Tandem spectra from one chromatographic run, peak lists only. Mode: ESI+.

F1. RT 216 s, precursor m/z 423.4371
209.1781:100 361.8048:49 387.0218:49 379.2162:48 289.0527:47 157.0534:42 332.9310:35 376.1467:33 403.9906:31 317.1469:31 234.0216:29 223.8345:29 380.1780:24 251.1147:23 310.2715:22 389.1472:21 336.0535:21 358.9588:20 406.1762:19 350.3036:19 303.1467:19 182.8029:18 254.9265:16 369.0839:15 407.2704:15 204.1763:13 349.0206:9 386.1462:9

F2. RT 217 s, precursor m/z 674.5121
504.1615:100 244.0653:37 505.1724:15 603.9868:7 639.2991:5 503.0251:5 656.0871:5 610.4338:4 527.0226:4 537.7728:4 581.0264:4 627.4089:4 661.4282:4 397.1155:4 245.0739:4 246.0774:3 417.3091:3 641.2719:3 640.5909:3

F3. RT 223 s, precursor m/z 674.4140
504.1526:100 244.0705:33 505.1514:25 656.2430:7 569.0690:6 623.1469:5 655.1742:5 639.8351:4 528.2443:4 245.0171:4 332.1902:3 440.9906:3 581.8657:3

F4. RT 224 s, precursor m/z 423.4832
407.1163:100 336.2095:53 407.8970:43 287.8030:43 384.6781:40 418.0532:36 404.0220:32 410.7406:29 175.0863:25 360.0222:24 358.9196:24 343.3657:22 232.0534:20 405.8656:18 376.7407:18 334.1780:18 388.2090:15 327.7093:15 416.1163:12 390.9281:12 406.0607:12 296.1146:11 391.1846:11 254.9907:11 405.0846:10 338.0844:10 319.3337:9 379.0909:9

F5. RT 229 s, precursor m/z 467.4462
423.0811:100 439.2265:56 424.2377:52 448.7094:44 397.0738:42 379.1162:36 450.7576:35 333.9906:32 431.9595:29 453.3015:28 294.9908:24 314.8967:23 393.9907:22 335.1782:22 451.1209:20 445.4458:19 339.1477:18 457.2749:18 319.2408:17 449.2099:17 156.9917:17 361.0848:15 432.9278:14 406.6808:14 441.3341:14 390.2124:12 236.0219:12 396.0219:11

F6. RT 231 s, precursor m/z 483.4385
453.7407:100 439.1036:90 233.0779:83 466.1763:71 455.1469:63 456.2721:48 440.1623:48 451.1156:48 348.0222:43 336.8364:35 446.0282:34 395.1570:32 383.0534:32 277.8658:31 395.9905:27 314.8656:26 445.4915:26 271.8972:24 421.7753:24 256.8968:24 447.8343:23 351.2234:22 298.2406:22 436.9807:21 435.9905:20 295.8423:20 307.0526:20 385.0848:19

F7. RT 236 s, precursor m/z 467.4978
449.1218:100 451.1805:99 442.8346:92 427.0448:90 428.9905:81 423.2997:79 405.2190:78 213.0559:68 261.0696:68 430.7426:66 215.2094:57 234.0217:54 394.2403:44 318.0218:43 438.0536:41 419.8360:38 366.0216:38 258.9907:37 347.2720:35 421.9906:34 305.0533:33 362.2094:31 331.2408:30 431.9279:30 379.0528:28 176.0221:28 383.2713:28 450.3959:28

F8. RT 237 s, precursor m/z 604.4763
489.1605:100 490.1926:28 461.0901:20 360.1873:10 326.0145:10 462.1872:9 326.2173:7 441.2019:6 327.1850:5 443.1049:5 491.1485:5 342.1484:4 261.9945:4 463.2059:4 540.0518:4 507.1772:4 227.0150:4 247.0098:3 586.0485:3 371.8751:3 392.2129:3 542.8879:3 229.0113:3

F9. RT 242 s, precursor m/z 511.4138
467.1616:100 361.1678:25 493.0907:23 495.2806:23 493.2854:22 492.1501:18 273.1781:14 311.9775:12 291.0219:11 312.1963:11 265.0848:9 364.8050:8 335.0529:8 258.8655:8 328.8654:8 474.8972:8 390.2093:7 458.3966:7 496.2406:7 471.9908:7 449.3286:7 478.0535:7 423.2548:7 348.2094:7 451.0852:6 429.9597:6 156.9440:6 203.1149:5

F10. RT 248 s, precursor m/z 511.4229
492.5237:100 494.1042:61 479.1155:54 449.0391:53 493.3422:51 494.7718:50 407.1155:49 495.0291:48 257.1783:47 273.8990:47 476.7405:44 396.1782:42 467.3031:40 493.4951:39 484.1475:34 431.0218:31 473.8020:30 241.0542:30 450.1394:28 451.2094:26 468.1781:26 364.0551:26 275.0217:25 483.3372:25 333.0842:25 492.0222:24 441.9597:24 475.1212:24

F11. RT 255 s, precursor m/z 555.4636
492.0175:100 511.1645:39 493.0423:30 510.4114:28 491.2464:24 513.2126:22 405.0938:18 379.0805:17 534.1783:14 343.9854:14 538.9514:13 341.9537:13 469.2890:12 245.2093:11 423.2513:11 512.0376:11 457.3654:10 491.6810:9 308.9284:9 486.4594:9 380.0843:8 257.0844:8 493.3514:7 532.9907:7 537.3034:7 436.0850:7 493.9638:6 361.0528:6

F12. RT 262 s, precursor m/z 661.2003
615.1877:100 342.0323:38 616.1321:28 489.0919:11 641.3188:10 614.5836:9 643.2057:9 642.0828:8 592.8970:7 354.1547:7 490.1066:6 473.8823:6 416.1239:5 599.0991:5 570.9591:5 415.1153:5 600.3676:4 480.9978:4 626.0223:4 363.1737:4 644.2123:4 380.1826:4 344.0845:3 619.6782:3 642.3043:3 261.0609:3 495.8695:3 554.9913:3

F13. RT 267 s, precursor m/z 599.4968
555.1846:100 377.0685:78 563.0964:68 583.1818:67 536.1022:43 449.2568:42 543.8045:37 467.1898:37 273.1154:30 581.1332:30 305.1163:27 401.9284:27 580.0901:26 556.2307:26 363.9925:24 468.3740:23 437.1164:22 459.3969:21 535.1744:20 525.3030:19 466.8969:18 559.8737:18 356.4287:17 310.8655:17 325.8745:16 537.1564:16 547.0216:15 564.1000:15

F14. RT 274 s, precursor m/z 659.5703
489.1704:100 245.1190:44 415.1798:24 490.1530:16 246.1016:9 491.2534:7 640.1304:7 641.1495:5 623.1967:5 343.9916:5 465.1376:4 315.7734:4 622.2540:4 509.0549:4 642.0107:4 649.6873:4 586.1172:4 387.3163:4 416.1640:3 544.1470:3 532.0533:3 513.5844:3 622.8035:3 594.9592:3 414.8655:3 528.3365:3

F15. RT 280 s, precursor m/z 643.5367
447.1466:100 599.2712:73 585.2114:49 605.7655:45 385.9336:44 571.3315:44 635.5843:35 537.2374:31 632.8657:30 235.2409:29 390.1602:29 604.1793:29 481.0571:26 457.2093:25 472.0418:25 606.8917:25 239.8028:25 630.8031:25 625.1945:24 494.2184:24 608.2354:24 514.2404:23 423.1467:23 598.2408:22 226.1717:22 626.1213:21 570.0845:21 386.9938:21

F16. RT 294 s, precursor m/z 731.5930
488.2377:100 673.3204:97 713.2950:80 488.9406:65 692.9897:65 716.1157:62 424.0532:61 564.6489:49 711.3990:46 512.5218:44 715.0245:41 618.0844:39 597.2401:37 687.1473:36 669.2359:34 700.5560:32 667.0222:32 699.5270:31 638.9213:31 667.8663:30 714.2925:30 601.2095:29 685.8608:29 584.0322:27 697.0842:27 584.4619:26 226.2088:26 688.2462:26

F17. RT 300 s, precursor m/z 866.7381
850.4619:100 722.3945:31 720.4105:23 864.4005:21 721.4088:12 412.3039:5 704.4171:5 414.3324:5

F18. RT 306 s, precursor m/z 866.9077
850.4642:100 720.3508:16 848.4131:10 722.3644:8 864.4766:8 704.3531:7 721.4323:7 412.3376:6

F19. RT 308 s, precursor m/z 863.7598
844.3991:100 716.2940:53 717.4125:46 821.2551:24 823.4908:24 731.2618:24 408.2701:21 390.2542:20 833.1473:19 808.0836:17 570.3438:16 710.9281:16 741.1241:16 683.6171:16 372.2373:16 845.2205:16 618.2405:15 826.9767:15 635.1490:14 853.3029:14 854.1795:14 727.8972:13 718.6483:13 841.3028:12 703.9594:12 573.4281:12 667.3656:12 560.0535:12

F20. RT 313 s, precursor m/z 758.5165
588.2091:100 344.1375:42 589.1858:26 345.1573:7 641.1628:5 740.2194:4 227.0285:3

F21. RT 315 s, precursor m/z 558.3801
360.1500:100 396.2868:42 361.0600:17 539.2440:16 527.0554:15 540.9665:15 524.1031:15 469.7733:13 541.1741:13 307.1389:13 518.0225:12 538.6188:11 349.0218:11 547.9281:10 522.9525:10 522.1080:10 542.0667:10 543.0900:10 412.1826:10 398.1491:10 384.9837:9 514.1180:9 358.0843:9 397.2754:9 272.0532:8 531.1589:8 492.8657:8 390.9034:8

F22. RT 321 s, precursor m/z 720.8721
574.3210:100 412.3093:50 576.2861:37 575.2701:36 704.3531:26 413.2646:14 414.3279:14 394.2802:9 577.3132:6 380.2567:6 395.2416:4 396.2730:4

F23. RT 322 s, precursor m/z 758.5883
588.1562:100 589.2332:30 344.1300:26 345.1027:19 705.0219:13 732.3354:12 695.5692:11 689.1781:11 415.2078:10 680.2016:10 585.3342:10 677.2755:10 711.5228:10 717.1507:10 738.7441:10 491.2393:9 611.1559:8 603.8812:8 471.0969:8 227.0611:8 507.1155:8 653.7415:8 723.1898:8 400.1908:7 715.0743:7 603.0222:7 738.3275:7 560.2943:7

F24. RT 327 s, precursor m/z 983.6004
645.0848:100 613.0527:82 627.0614:61 965.0417:50 614.0571:43 646.0887:39 628.1346:22 946.9694:16 724.1458:16 745.0157:14 965.9258:14 744.6948:13 724.4655:11 725.0908:9 723.7839:9 724.8286:8 745.3075:8 708.0351:8 948.0300:7 689.4794:7 745.7156:6 964.0856:6 746.0491:6 725.5755:5 615.1211:5 609.0955:4 746.5528:4 686.9368:4

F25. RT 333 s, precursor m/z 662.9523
341.0322:100 343.0115:93 342.0210:42 344.0176:19 345.0270:5 643.0420:4

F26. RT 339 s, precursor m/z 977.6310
659.0037:100 623.0022:35 659.9739:32 624.0198:25 968.2104:23 761.6521:22 640.9333:20 760.6704:16 761.9963:15 912.8374:15 921.3798:13 760.9140:13 660.1694:12 959.3628:11 762.5585:11 761.3260:11 642.0347:9 788.5227:9 879.1782:8 489.9282:7 602.1697:7 703.1837:7 958.9686:7 601.1546:7 610.2988:7 658.0349:7 701.2495:7 939.0596:7

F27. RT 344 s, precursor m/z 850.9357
704.3992:100 706.3966:46 705.3701:42 396.2730:20 364.2994:17 380.2704:8 398.2841:7 365.2711:6 378.3515:6 397.3356:6 379.2552:6 672.3633:6 707.4217:4 688.3300:4 558.3131:3

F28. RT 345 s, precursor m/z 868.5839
866.4408:100 706.4078:35 850.4462:31 722.3785:28 720.3501:17 851.4770:15 704.4252:14 721.3716:12 396.2978:12 723.3940:11 707.4330:11 398.3322:10 705.3968:10 560.3654:8 380.3127:8 414.3484:5 852.4773:4 708.3496:4 397.3097:4 561.4053:3

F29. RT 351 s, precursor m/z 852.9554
706.4013:100 707.3792:50 398.3372:21 708.3969:10 399.3214:7

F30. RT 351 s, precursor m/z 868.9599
706.3931:100 722.3807:87 398.3093:48 707.3947:44 723.3406:35 399.3502:15 560.3927:9 724.4456:8 380.4044:6 866.3394:5 708.4163:3

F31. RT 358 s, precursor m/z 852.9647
706.4360:100 707.3831:48 398.3269:24 708.3815:13 399.3115:6 560.4088:4

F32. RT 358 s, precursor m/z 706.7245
560.3472:100 398.3455:39 561.3322:29 704.3995:22 399.3138:12 380.3371:7 558.3180:4 562.2751:4 559.2950:4 366.3602:3

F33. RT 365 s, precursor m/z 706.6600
560.3232:100 561.3450:37 398.3090:34 399.2913:11 704.4205:6 380.2464:5 558.3052:4 562.2748:4

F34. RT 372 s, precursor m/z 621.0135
577.0578:100 578.0089:85 549.0800:32 550.0888:26 579.0271:18 576.0654:16 322.0307:11 548.0480:7 600.9612:5 591.0603:5 561.0267:5 560.0100:5 575.1088:5 602.0373:4 559.0624:4 551.0272:3

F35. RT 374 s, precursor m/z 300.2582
271.0402:100 272.0502:22 240.9958:14 256.0104:10 242.0182:9 256.9988:7 283.0630:7 282.0256:6 240.1094:4 239.9181:4 284.9937:4 273.0499:3

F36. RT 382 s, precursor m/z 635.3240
519.0367:100 491.0372:48 617.0067:39 575.0150:37 531.0204:33 549.0828:32 533.0394:28 301.0291:24 593.0010:16 353.0595:14 617.9969:13 577.0214:12 534.0156:12 594.0233:9 547.0957:9 576.0396:9 357.0588:8 499.0894:6 559.0763:5 521.0331:5 314.9736:5 598.9367:4 534.9935:4 338.0217:3 272.0090:3 556.9612:3

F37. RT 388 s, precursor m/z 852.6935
706.4317:100 849.4897:61 707.3924:48 703.4603:25 804.4640:25 803.5075:22 704.4844:22 398.3552:21 850.4639:13 805.4637:9 708.4304:9 705.5236:7 560.3309:3

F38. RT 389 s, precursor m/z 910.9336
764.4140:100 748.4471:78 765.4174:56 850.4252:39 749.3740:33 851.4379:24 398.2149:16 750.4188:12 398.4216:11 766.3936:10 908.4690:10 399.2919:8 852.4745:7 749.5184:7 880.0233:6 366.3018:6 873.9406:5 380.2012:4 787.1785:3 688.3950:3 863.1361:3 708.3970:3

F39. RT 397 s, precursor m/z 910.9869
764.3743:100 748.4791:73 850.4302:48 749.3854:47 765.3334:43 398.2874:20 765.4914:16 908.3990:16 893.2401:15 594.9750:14 581.9619:14 811.2564:14 720.9424:14 891.0927:14 891.4268:14 908.5891:13 872.6481:13 851.3906:13 872.0922:13 829.2975:11 399.2389:11 874.9971:10 830.2131:10 745.9006:10 852.7002:10 882.3660:9 750.6147:8 851.0031:8

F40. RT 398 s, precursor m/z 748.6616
668.1166:100 602.3492:98 398.3621:56 669.1757:55 603.3794:41 688.3433:27 746.4125:26 689.2605:22 687.2729:18 380.3919:16 729.1681:16 731.3270:15 730.0486:13 670.2679:13 667.1615:13 649.9766:13 585.0466:12 685.3633:12 354.0817:12 651.1227:11 633.0950:11 689.4852:10 616.8969:10 652.1448:10 730.2878:9 601.3016:9 664.9907:9 417.0218:8

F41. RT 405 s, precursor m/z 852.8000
706.3887:100 707.3596:43 398.3158:21 708.3709:11 657.4297:5 560.3655:5 399.3744:5 850.4742:5 561.3986:4 380.2965:3

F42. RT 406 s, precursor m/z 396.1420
166.1390:100 164.1466:62 152.1546:46 150.1699:38 157.0988:37 171.1425:24 178.1131:24 325.2325:19 143.1094:19 381.2492:19 162.1627:18 380.2936:16 378.2676:16 142.1009:15 145.1340:15 165.1718:14 213.1553:13 192.1472:10 128.0764:10 129.0776:9 148.1586:9 131.1103:7 122.1458:7 167.1674:7 185.1167:6 183.0888:6 366.2350:6 141.0816:6

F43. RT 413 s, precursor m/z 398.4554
171.0214:100 368.0622:95 253.1794:64 327.2172:56 157.0725:44 197.0301:38 383.2092:37 211.1156:35 382.2548:35 119.1166:31 381.3344:29 380.2717:27 143.0497:26 369.1930:25 171.1619:24 147.1228:24 368.2322:22 312.2094:21 225.1556:20 260.2092:20 145.0149:19 158.0089:19 155.0771:18 328.1782:17 282.0217:17 185.0577:17 242.2658:17 396.2671:16

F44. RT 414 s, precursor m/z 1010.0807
949.5889:100 950.5217:53 863.5029:21 951.5073:15 864.5214:7 555.4053:5 803.5314:5 850.4275:5

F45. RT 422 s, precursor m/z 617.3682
575.0197:100 547.0972:45 576.0147:29 548.0545:19 577.0022:5 599.0007:4 549.0740:4 588.9474:3

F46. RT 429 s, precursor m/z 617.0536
320.0953:100 321.1058:20 466.1577:18 465.6871:7 290.1101:6

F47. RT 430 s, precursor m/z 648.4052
391.9437:100 392.9340:33 334.9344:26 364.9452:19 362.9849:13 333.9553:10 361.9525:8 519.9955:8 393.8758:5 310.8994:5 319.9799:4 321.9062:4 488.9387:4 335.8920:4 311.9976:4 617.1518:4 440.9344:4 367.0385:4 365.9182:3 461.0209:3 387.9851:3

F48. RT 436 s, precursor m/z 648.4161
391.9647:100 334.9705:30 392.9542:29 631.1597:27 587.0602:24 632.0639:22 361.9740:20 365.0157:19 461.2076:18 618.0244:17 567.2077:16 469.0734:15 629.2769:13 333.9794:13 489.0306:13 393.9355:12 311.9144:12 441.1460:11 351.0886:10 389.0696:10 605.9398:9 436.1273:9 629.8580:9 616.9406:8 628.9992:8 559.1040:8 352.1869:8 612.8578:8

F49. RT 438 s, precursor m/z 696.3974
678.2728:100 679.2164:73 633.1104:37 677.0569:25 651.1747:24 398.1836:24 661.1967:18 375.0847:16 503.0794:15 668.0854:15 400.2277:15 659.1248:15 451.4022:15 384.1327:15 665.2014:15 609.2316:14 623.6185:14 687.0229:14 608.1293:13 634.0720:13 565.2702:13 680.2796:13 320.0537:13 679.4783:13 633.3220:13 664.1649:13 662.4705:12 585.3975:12

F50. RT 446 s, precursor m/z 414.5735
396.1479:100 150.1270:88 398.2218:73 397.1704:71 382.1918:64 396.3160:52 354.1930:44 383.2969:40 269.2676:36 204.1323:33 371.1823:33 333.2096:30 268.9914:24 392.3691:22 377.2570:22 313.1693:22 223.1469:20 374.8656:19 246.9905:19 353.0222:19 395.1226:17 357.4042:15 410.0532:15 258.3030:15 376.6844:15 149.1136:15 400.2489:14 198.9318:13

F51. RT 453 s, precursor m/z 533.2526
515.0227:100 516.0134:39 517.0571:12 487.0376:10 486.0749:10 472.0616:8 502.2101:6 488.0401:6 505.0764:6 497.0294:5 455.0912:5 472.9969:5 469.0939:5 504.0648:5 352.0289:5 471.1677:4 339.1816:4 459.0350:4 514.1049:4 470.9923:4 490.2447:4 346.1457:3 523.1174:3 513.2375:3 499.1816:3

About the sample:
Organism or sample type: Fungi
Acquired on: amaZon X
Study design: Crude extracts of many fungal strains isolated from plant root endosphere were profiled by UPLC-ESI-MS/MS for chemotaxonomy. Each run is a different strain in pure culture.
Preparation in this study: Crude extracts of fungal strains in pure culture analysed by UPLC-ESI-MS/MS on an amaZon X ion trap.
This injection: material: crude extract of pure fungal culture; setting: root endosphere isolate; method: UPLC-ESI-MS/MS, amaZon X
Dataset: Metabolomics-based chemotaxonomy of root endophytic fungi - UPLC-ESI-MS/MS dataset
Repository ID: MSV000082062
